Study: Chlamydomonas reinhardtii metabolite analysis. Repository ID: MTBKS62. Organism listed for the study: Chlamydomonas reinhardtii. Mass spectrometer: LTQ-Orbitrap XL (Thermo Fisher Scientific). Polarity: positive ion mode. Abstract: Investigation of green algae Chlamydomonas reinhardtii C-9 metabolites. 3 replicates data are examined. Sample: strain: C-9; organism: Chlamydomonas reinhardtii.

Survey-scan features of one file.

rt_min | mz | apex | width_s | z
37.77 | 810.9745 | 4.5e4 | 33 | 2
37.77 | 801.9015 | 3.7e4 | 67 | -
37.77 | 1120.8674 | 3.3e4 | 40 | -
37.81 | 810.8629 | 5.0e4 | 51 | -
37.81 | 810.9913 | 4.8e4 | 54 | -
37.81 | 810.3299 | 3.9e4 | 55 | -
37.85 | 498.5794 | 3.0e4 | 42 | -
37.90 | 679.8179 | 3.6e4 | 15 | -
37.90 | 349.1904 | 3.3e4 | 26 | -
37.90 | 529.2609 | 3.0e4 | 47 | -
37.90 | 1437.5223 | 3.0e4 | 42 | -
37.98 | 377.0413 | 1.6e5 | 15 | -
37.98 | 312.0039 | 5.0e4 | 35 | -
38.02 | 816.4080 | 6.3e4 | 47 | -
38.02 | 1136.5331 | 3.8e4 | 65 | -
38.02 | 892.3716 | 3.0e4 | 29 | -
38.14 | 533.7666 | 6.6e4 | 44 | -
38.14 | 483.7486 | 5.9e4 | 76 | -
38.14 | 613.3202 | 5.7e4 | 27 | -
38.14 | 159.0916 | 4.1e4 | 25 | -
38.14 | 610.2669 | 3.8e4 | 23 | -
38.14 | 811.9429 | 3.4e4 | 54 | -
38.18 | 1911.6054 | 3.5e4 | 54 | 2
38.21 | 810.8066 | 3.7e4 | 63 | -
38.21 | 810.5264 | 3.1e4 | 130 | 2
38.29 | 803.4028 | 5.0e4 | 13 | -
38.29 | 198.7745 | 2.9e4 | 55 | -
38.33 | 810.3779 | 1.5e5 | 43 | 2
38.33 | 810.8809 | 1.3e5 | 80 | -
38.33 | 555.3070 | 7.3e4 | 81 | -
38.33 | 541.9490 | 6.9e4 | 32 | -
38.33 | 309.9889 | 5.6e4 | 27 | -
38.33 | 1912.6086 | 3.9e4 | 76 | -
38.33 | 886.3849 | 3.9e4 | 47 | -
38.33 | 881.3815 | 3.3e4 | 22 | -
38.33 | 1124.7234 | 3.3e4 | 80 | -
38.33 | 1478.7248 | 3.2e4 | 18 | -
38.33 | 1123.7456 | 3.0e4 | 36 | -
38.33 | 608.2662 | 2.9e4 | 32 | -
38.36 | 626.3441 | 1.3e5 | 204 | 1
